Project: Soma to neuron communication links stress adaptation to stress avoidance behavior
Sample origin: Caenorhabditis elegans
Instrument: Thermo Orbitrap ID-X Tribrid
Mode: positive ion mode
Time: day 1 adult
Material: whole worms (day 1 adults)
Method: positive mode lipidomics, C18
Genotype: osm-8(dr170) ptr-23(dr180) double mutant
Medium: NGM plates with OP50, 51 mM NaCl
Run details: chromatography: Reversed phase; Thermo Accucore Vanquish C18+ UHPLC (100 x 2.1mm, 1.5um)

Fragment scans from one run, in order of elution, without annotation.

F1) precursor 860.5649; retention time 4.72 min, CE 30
184.0731, 100

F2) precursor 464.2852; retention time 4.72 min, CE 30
51.6013, 41 | 52.4598, 37 |
71.3224, 35 | 74.0964, 100 |
81.2459, 40 | 97.0653, 41 |
163.3550, 39 | 166.6234, 37 |
314.3743, 35

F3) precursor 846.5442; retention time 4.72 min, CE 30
123.1166, 6 | 184.0732, 100 |
185.0765, 4 | 202.1074, 6 |
216.1229, 7

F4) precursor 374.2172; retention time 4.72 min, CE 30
57.0328, 48 | 88.1120, 100 |
123.0812, 47 | 261.8400, 49

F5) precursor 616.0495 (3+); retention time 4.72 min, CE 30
202.1069, 41 | 216.1228, 100 |
284.1861, 21 | 284.6828, 32 |
391.7416, 35 | 485.2869, 20 |
533.3329, 18 | 544.6750, 16 |
545.0085, 27 | 545.3430, 20 |
616.0520, 37 | 699.4091, 22 |
775.4725, 16 | 982.5843, 18

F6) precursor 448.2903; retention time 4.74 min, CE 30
64.1249, 17 | 88.1118, 100 |
90.5498, 18 | 124.5692, 21 |
148.6015, 19 | 294.1180, 17

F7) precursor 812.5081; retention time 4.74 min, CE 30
86.0961, 4 | 184.0731, 100

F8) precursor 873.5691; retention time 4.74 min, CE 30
184.0731, 100 | 185.0773, 5 |
691.4525, 8

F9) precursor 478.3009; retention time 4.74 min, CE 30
88.1119, 100 | 88.8863, 5 |
94.4398, 5 | 97.0650, 6 |
111.7911, 6 | 146.6533, 6

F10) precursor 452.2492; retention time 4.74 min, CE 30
89.0592, 84 | 123.1164, 68 |
133.0866, 89 | 174.7841, 69 |
202.1068, 100 | 246.1594, 71 |
285.1864, 73 | 330.3702, 59

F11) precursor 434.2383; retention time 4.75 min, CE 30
51.0246, 41 | 88.1120, 100 |
88.1231, 45 | 123.0803, 55 |
354.8820, 44 | 424.1316, 36 |
424.8336, 38

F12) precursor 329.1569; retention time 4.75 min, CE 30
54.5862, 69 | 58.5123, 74 |
63.0334, 84 | 68.5133, 100 |
89.5943, 73 | 121.4395, 68 |
142.0949, 72 | 149.0848, 80 |
161.6236, 77

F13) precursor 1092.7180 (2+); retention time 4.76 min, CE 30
166.1587, 19 | 184.1693, 84 |
202.1071, 18 | 285.1809, 24 |
385.2692, 20 | 467.3541, 14 |
801.0385, 13 | 942.1281, 17 |
942.6226, 20 | 1043.1743, 13 |
1092.7295, 100 | 1718.0814, 13 |
1719.0797, 14 | 2002.2689, 13

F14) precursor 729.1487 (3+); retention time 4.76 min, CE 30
184.0729, 37 | 184.1694, 27 |
202.1069, 15 | 285.1816, 11 |
375.7672, 15 | 476.3172, 25 |
476.8179, 15 | 517.3544, 14 |
617.9050, 10 | 628.7484, 12 |
695.7863, 13 | 729.1490, 100 |
868.5532, 20 | 1151.7344, 14

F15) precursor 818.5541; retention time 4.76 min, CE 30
184.0731, 100

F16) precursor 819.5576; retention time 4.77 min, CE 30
86.0962, 4 | 184.0732, 100 |
185.0766, 11

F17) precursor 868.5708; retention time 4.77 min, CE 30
184.0732, 100 | 685.4823, 4 |
868.5651, 5

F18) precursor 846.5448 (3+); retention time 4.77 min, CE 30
184.0731, 100 | 185.0765, 6 |
202.1073, 7 | 216.1228, 10 |
312.7126, 4 | 846.5521, 16

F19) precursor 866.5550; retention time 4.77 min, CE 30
184.0731, 100 | 683.4702, 10 |
866.5540, 5

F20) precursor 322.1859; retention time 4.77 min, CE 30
51.0827, 85 | 57.0334, 100 |
58.5403, 78 | 73.6092, 77

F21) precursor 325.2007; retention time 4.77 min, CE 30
71.9246, 94 | 72.8265, 100 |
104.0445, 92 | 105.3007, 99 |
121.6305, 97 | 221.7257, 93

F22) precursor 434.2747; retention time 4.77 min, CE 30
61.0265, 53 | 88.1118, 100 |
97.0651, 77 | 127.0753, 49 |
248.7241, 39

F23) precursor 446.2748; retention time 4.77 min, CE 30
58.0614, 32 | 62.9660, 27 |
88.1119, 100 | 123.0810, 41 |
271.0154, 32 | 299.7336, 31

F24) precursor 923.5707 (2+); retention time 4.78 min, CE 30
166.1588, 18 | 202.1072, 22 |
216.1228, 100 | 217.1261, 11 |
285.1817, 18 | 298.2013, 25 |
391.7437, 17 | 485.2863, 13 |
499.3014, 20 | 533.3331, 14 |
817.0121, 12 | 923.5717, 50 |
1548.9443, 13 | 1549.9469, 14

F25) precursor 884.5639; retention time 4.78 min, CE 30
184.0732, 100

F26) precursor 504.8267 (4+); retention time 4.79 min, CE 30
202.1080, 59 | 216.1239, 48 |
284.1849, 37 | 284.6837, 69 |
285.1849, 37 | 334.7283, 42 |
335.2285, 31 | 412.2726, 31 |
451.0473, 28 | 451.2954, 44 |
485.2878, 32 | 504.8271, 100 |
526.3305, 26 | 576.3707, 40

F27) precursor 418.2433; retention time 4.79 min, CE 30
58.9810, 41 | 88.1118, 100 |
123.1172, 53 | 139.9775, 42 |
306.6830, 41

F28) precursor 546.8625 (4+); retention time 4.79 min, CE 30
159.0648, 44 | 189.1645, 23 |
202.1073, 31 | 284.6831, 42 |
334.7314, 32 | 335.2299, 23 |
375.7680, 29 | 409.3355, 28 |
426.2732, 33 | 476.3096, 23 |
546.8652, 100 | 717.9545, 22 |
1223.9633, 22 | 1334.5282, 26

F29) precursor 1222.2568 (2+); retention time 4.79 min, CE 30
184.1697, 38 | 202.1082, 15 |
216.1233, 33 | 285.1814, 18 |
298.2021, 14 | 367.2599, 8 |
385.2715, 9 | 485.2866, 6 |
499.3002, 9 | 1014.6322, 7 |
1071.1700, 7 | 1114.6959, 6 |
1115.1913, 5 | 1222.2615, 100

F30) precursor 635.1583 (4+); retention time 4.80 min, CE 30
184.0735, 50 | 202.1075, 50 |
216.1234, 42 | 284.1852, 17 |
312.7157, 51 | 454.3066, 20 |
467.3134, 17 | 485.2861, 33 |
541.3421, 17 | 568.3610, 23 |
581.8813, 29 | 582.1317, 28 |
635.1611, 100 | 747.4855, 17

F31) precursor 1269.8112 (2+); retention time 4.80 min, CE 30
202.1075, 18 | 216.1227, 21 |
284.1863, 11 | 285.1826, 18 |
298.2020, 17 | 341.2430, 9 |
367.2591, 10 | 423.3231, 13 |
581.3793, 9 | 624.4249, 9 |
706.4966, 15 | 858.0547, 8 |
1269.8153, 100 | 2241.4595, 8

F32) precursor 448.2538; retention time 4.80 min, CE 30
88.1120, 100 | 101.0604, 23 |
109.1003, 24 | 169.8642, 22 |
373.1414, 23

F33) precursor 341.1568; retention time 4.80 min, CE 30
53.9266, 47 | 89.9922, 52 |
97.1014, 49 | 207.9818, 51 |
209.0780, 56 | 341.1532, 100

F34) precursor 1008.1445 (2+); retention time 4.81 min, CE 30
166.1587, 27 | 184.1693, 59 |
202.1071, 26 | 216.1227, 47 |
284.1853, 11 | 285.1808, 30 |
298.2009, 22 | 367.2593, 12 |
385.2695, 13 | 499.3007, 13 |
858.0507, 12 | 901.0853, 12 |
901.5838, 13 | 1008.1448, 100

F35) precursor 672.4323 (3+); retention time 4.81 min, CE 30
202.1073, 37 | 216.1229, 50 |
284.1851, 20 | 284.6830, 28 |
285.1824, 25 | 325.7211, 23 |
375.7665, 21 | 426.2740, 20 |
476.3175, 35 | 485.2860, 23 |
601.0579, 24 | 601.3942, 27 |
672.4320, 100 | 868.5552, 22

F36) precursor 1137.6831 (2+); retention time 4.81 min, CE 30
166.1588, 23 | 202.1076, 22 |
216.1231, 82 | 285.1810, 23 |
298.2011, 22 | 367.2567, 11 |
485.2836, 10 | 499.3025, 19 |
581.3779, 10 | 930.0709, 11 |
1030.6311, 15 | 1137.6818, 100 |
1693.9915, 9 | 1977.1511, 10

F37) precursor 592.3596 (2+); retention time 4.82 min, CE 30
123.1162, 37 | 166.1593, 19 |
184.0739, 15 | 202.1077, 24 |
216.1234, 53 | 367.2612, 18 |
439.3783, 36 | 467.3080, 21 |
485.2922, 15 | 574.3712, 100 |
574.8766, 73 | 850.5472, 15 |
982.5776, 46 | 983.5799, 19

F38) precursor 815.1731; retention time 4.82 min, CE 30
123.1165, 7 | 184.0732, 100 |
185.0766, 10 | 202.1070, 7 |
216.1229, 9 | 285.1814, 5

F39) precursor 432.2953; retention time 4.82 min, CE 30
59.0602, 31 | 88.1118, 62 |
159.0652, 100 | 355.2849, 71 |
386.3472, 26

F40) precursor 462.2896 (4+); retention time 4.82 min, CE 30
202.1072, 100 | 216.1241, 83 |
250.1557, 60 | 250.6553, 40 |
284.1857, 56 | 284.6849, 67 |
285.1783, 35 | 355.8884, 60 |
409.0103, 68 | 485.2834, 63 |
526.3179, 45 | 633.3813, 39 |
699.4000, 49 | 965.9690, 39

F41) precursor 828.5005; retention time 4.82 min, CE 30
184.0731, 100 | 185.0768, 5

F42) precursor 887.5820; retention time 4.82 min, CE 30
102.0914, 9 | 123.1173, 4 |
166.1597, 5 | 184.0731, 100 |
185.0771, 10 | 202.1073, 5 |
258.1716, 4 | 887.5824, 7

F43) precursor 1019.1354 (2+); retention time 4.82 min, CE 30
166.1592, 76 | 169.0979, 22 |
184.0747, 29 | 184.1701, 100 |
298.2017, 45 | 401.8254, 26 |
486.6531, 22 | 581.3849, 35 |
1019.1426, 80 | 1146.7500, 27 |
1310.1868, 26 | 1369.4583, 25 |
2023.2598, 27

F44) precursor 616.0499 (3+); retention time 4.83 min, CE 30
202.1073, 47 | 216.1228, 100 |
284.1859, 26 | 284.6835, 50 |
285.1826, 32 | 391.7433, 44 |
392.2447, 23 | 485.2855, 33 |
533.3340, 25 | 544.6763, 47 |
545.0109, 32 | 545.3433, 24 |
616.0502, 65 | 699.4067, 28

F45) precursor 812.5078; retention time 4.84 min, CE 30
86.0962, 5 | 184.0731, 100

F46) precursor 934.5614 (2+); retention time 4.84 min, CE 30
166.1587, 61 | 184.0732, 54 |
216.1229, 26 | 298.2014, 100 |
306.1707, 17 | 438.2074, 13 |
581.3811, 53 | 685.9171, 15 |
858.0468, 19 | 864.5700, 16 |
934.5662, 48 | 1147.7678, 14 |
1155.6881, 15 | 1355.4475, 13

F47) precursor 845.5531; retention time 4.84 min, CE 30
184.0731, 100 | 185.0766, 11

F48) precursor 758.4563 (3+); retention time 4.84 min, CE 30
166.1587, 6 | 184.0731, 100 |
202.1079, 10 | 216.1228, 33 |
284.1850, 6 | 285.1821, 7 |
325.7238, 5 | 391.7452, 5 |
485.2858, 7 | 533.3326, 5 |
617.4796, 6 | 687.4229, 5 |
687.7545, 5 | 758.4541, 15

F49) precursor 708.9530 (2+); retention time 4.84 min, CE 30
166.1586, 7 | 184.0728, 9 |
202.1073, 32 | 284.1856, 10 |
285.1821, 11 | 426.2748, 10 |
467.3103, 7 | 485.2810, 11 |
567.3630, 14 | 567.8632, 17 |
667.9133, 40 | 668.4151, 33 |
668.9167, 6 | 708.9532, 100

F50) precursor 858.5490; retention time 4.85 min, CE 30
184.0732, 100

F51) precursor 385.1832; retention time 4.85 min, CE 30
52.9212, 41 | 59.0603, 89 |
97.0647, 93 | 109.0642, 62 |
123.0419, 100

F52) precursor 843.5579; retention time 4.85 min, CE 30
184.0731, 100 | 185.0765, 9 |
660.4684, 4

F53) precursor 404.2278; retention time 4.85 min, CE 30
59.0605, 100 | 88.1118, 81 |
97.0644, 66 | 197.9104, 61 |
293.0912, 63 | 374.9976, 76

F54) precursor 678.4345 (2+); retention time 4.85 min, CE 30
166.1584, 32 | 184.0726, 23 |
184.1690, 25 | 202.1074, 19 |
367.2589, 15 | 476.8203, 14 |
658.9458, 82 | 659.4482, 71 |
659.9474, 100 | 660.4456, 29 |
678.4305, 19 | 1151.7354, 22 |
1152.7377, 21 | 1153.7296, 17

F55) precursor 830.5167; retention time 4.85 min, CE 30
184.0732, 100

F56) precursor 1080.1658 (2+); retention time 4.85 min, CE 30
166.1600, 45 | 184.0730, 44 |
202.1061, 42 | 216.1212, 48 |
246.1332, 51 | 285.1823, 40 |
298.2013, 54 | 367.2603, 38 |
529.1536, 37 | 529.3117, 44 |
530.3192, 36 | 667.0478, 35 |
1080.1663, 100 | 1585.2589, 35

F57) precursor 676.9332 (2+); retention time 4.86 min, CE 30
166.1586, 16 | 184.0729, 12 |
184.1699, 15 | 202.1077, 9 |
284.1854, 7 | 367.2603, 13 |
485.2878, 8 | 658.9489, 33 |
659.4468, 100 | 659.9489, 34 |
678.4359, 9 | 1151.7355, 8 |
1152.7310, 17 | 1153.7419, 8

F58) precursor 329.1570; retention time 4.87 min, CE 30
59.0602, 83 | 62.0602, 100 |
62.9127, 61 | 285.1299, 76 |
329.1539, 99

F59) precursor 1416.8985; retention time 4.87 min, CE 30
166.1592, 12 | 202.1071, 9 |
284.1849, 10 | 285.1812, 9 |
367.2596, 7 | 485.2852, 8 |
567.3598, 6 | 568.3589, 6 |
768.4594, 5 | 1133.7356, 7 |
1334.8217, 37 | 1335.8135, 7 |
1374.2509, 5 | 1416.8970, 100

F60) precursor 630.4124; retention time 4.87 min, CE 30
91.9550, 31 | 115.0012, 29 |
123.0806, 55 | 129.0545, 97 |
165.0915, 97 | 184.0738, 36 |
239.1278, 100 | 251.9140, 32 |
259.7231, 40 | 497.7352, 33

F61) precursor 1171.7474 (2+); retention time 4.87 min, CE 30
166.1589, 33 | 184.1696, 48 |
202.1079, 19 | 216.1219, 38 |
284.1856, 10 | 285.1799, 28 |
298.2020, 20 | 385.2717, 15 |
499.2988, 11 | 768.4666, 10 |
1065.1938, 13 | 1171.7499, 100 |
2046.2866, 13 | 2160.3538, 13

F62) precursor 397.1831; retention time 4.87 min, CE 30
57.9306, 34 | 59.0602, 47 |
184.0729, 37 | 209.0786, 100 |
237.1101, 68 | 397.1833, 79

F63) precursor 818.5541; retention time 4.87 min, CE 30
184.0732, 100

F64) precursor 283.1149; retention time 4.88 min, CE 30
75.1012, 69 | 97.9305, 62 |
120.1470, 62 | 123.0805, 93 |
283.1169, 100

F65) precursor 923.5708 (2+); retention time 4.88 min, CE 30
166.1586, 28 | 202.1073, 31 |
216.1231, 64 | 285.1814, 29 |
298.2007, 44 | 391.7440, 17 |
499.2992, 19 | 533.3353, 20 |
674.9239, 22 | 716.4649, 20 |
816.5106, 21 | 817.0091, 21 |
923.5704, 100 | 1265.7465, 19

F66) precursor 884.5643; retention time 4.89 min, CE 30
146.9817, 5 | 184.0731, 100 |
573.3570, 4 | 655.4367, 5 |
701.4785, 8

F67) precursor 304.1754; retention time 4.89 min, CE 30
61.2563, 90 | 93.0629, 90 |
120.5662, 100 | 153.8989, 85 |
203.3967, 91

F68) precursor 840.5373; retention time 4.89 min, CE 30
184.0731, 100 | 185.0764, 5 |
657.4470, 12

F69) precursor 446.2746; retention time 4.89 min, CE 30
53.9451, 26 | 54.0443, 30 |
59.0601, 39 | 87.0641, 28 |
88.1119, 100 | 97.0648, 33 |
163.1439, 28

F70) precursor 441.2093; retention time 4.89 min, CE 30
55.8926, 47 | 59.0601, 75 |
123.0422, 100 | 233.9309, 48 |
441.2119, 54

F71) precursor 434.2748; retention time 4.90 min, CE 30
54.9576, 65 | 59.0603, 95 |
68.8861, 66 | 88.1116, 100 |
96.0788, 64 | 97.0646, 61 |
111.1165, 78 | 113.0601, 79 |
169.0856, 79 | 380.8532, 71

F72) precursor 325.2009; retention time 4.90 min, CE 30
63.0188, 80 | 107.0843, 73 |
121.8661, 68 | 123.0806, 100

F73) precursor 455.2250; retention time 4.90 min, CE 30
59.0602, 100 | 60.9644, 31 |
117.8411, 30

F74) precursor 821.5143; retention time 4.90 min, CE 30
86.0961, 4 | 184.0732, 100 |
185.0763, 9

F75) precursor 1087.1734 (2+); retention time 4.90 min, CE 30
166.1597, 15 | 202.1082, 16 |
216.1227, 72 | 284.1850, 11 |
298.2025, 17 | 499.3002, 14 |
555.3474, 17 | 581.3811, 10 |
696.9392, 12 | 880.0569, 11 |
1087.1793, 100 | 1592.9508, 14 |
1876.1464, 12 | 1877.1646, 16

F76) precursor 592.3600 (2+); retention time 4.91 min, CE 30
123.1168, 35 | 166.1586, 28 |
216.1225, 48 | 284.1852, 15 |
366.7611, 26 | 467.3104, 35 |
485.2879, 21 | 574.3722, 100 |
574.8738, 59 | 592.3674, 18 |
768.4581, 13 | 850.5494, 13 |
982.5896, 47 | 983.5889, 20

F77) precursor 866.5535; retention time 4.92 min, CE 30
184.0522, 5 | 184.0731, 100 |
683.4648, 31 | 684.4692, 4 |
807.4728, 8

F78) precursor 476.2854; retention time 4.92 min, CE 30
59.0603, 78 | 88.1120, 100 |
197.0238, 44 | 354.0963, 36

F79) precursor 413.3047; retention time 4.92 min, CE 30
59.0604, 24 | 100.9121, 6 |
171.0054, 13 | 189.0152, 31 |
237.0984, 6 | 301.1409, 100 |
389.2624, 7

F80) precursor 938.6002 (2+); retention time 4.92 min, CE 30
166.1597, 39 | 184.0738, 46 |
285.1808, 13 | 403.7737, 15 |
423.3200, 14 | 761.9484, 14 |
768.4700, 20 | 920.1099, 100 |
920.6133, 71 | 921.1130, 53 |
1675.0736, 16

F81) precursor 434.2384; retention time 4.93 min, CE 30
59.0602, 48 | 83.0862, 29 |
88.1120, 100 | 99.0438, 34 |
169.0868, 37 | 342.3077, 38

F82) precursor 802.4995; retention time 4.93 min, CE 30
184.0732, 100 | 185.0767, 6

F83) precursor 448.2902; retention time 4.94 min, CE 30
59.0602, 33 | 88.1117, 100 |
97.0643, 24 | 111.0788, 20

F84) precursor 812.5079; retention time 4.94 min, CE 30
184.0732, 100

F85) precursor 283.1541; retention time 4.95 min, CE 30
75.9328, 76 | 153.1273, 87 |
280.7506, 73 | 283.1508, 100

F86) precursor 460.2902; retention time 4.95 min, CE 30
59.0604, 78 | 68.9979, 57 |
88.1121, 100 | 117.8796, 42 |
119.0855, 78 | 123.0809, 51

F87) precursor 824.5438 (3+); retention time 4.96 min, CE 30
184.0732, 100 | 824.5403, 11

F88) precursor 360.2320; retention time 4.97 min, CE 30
59.0603, 2 | 88.1116, 3 |
99.0438, 2 | 233.1133, 1 |
347.2698, 1 | 360.2321, 100

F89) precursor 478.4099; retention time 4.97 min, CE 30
59.0603, 10 | 88.1119, 100 |
97.0650, 6 | 99.0440, 6

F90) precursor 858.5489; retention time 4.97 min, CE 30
184.0731, 100 | 675.4512, 5

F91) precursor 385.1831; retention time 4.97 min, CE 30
88.1122, 60 | 97.0645, 100 |
123.0417, 45 | 184.0742, 71 |
314.2160, 36 | 331.6698, 40
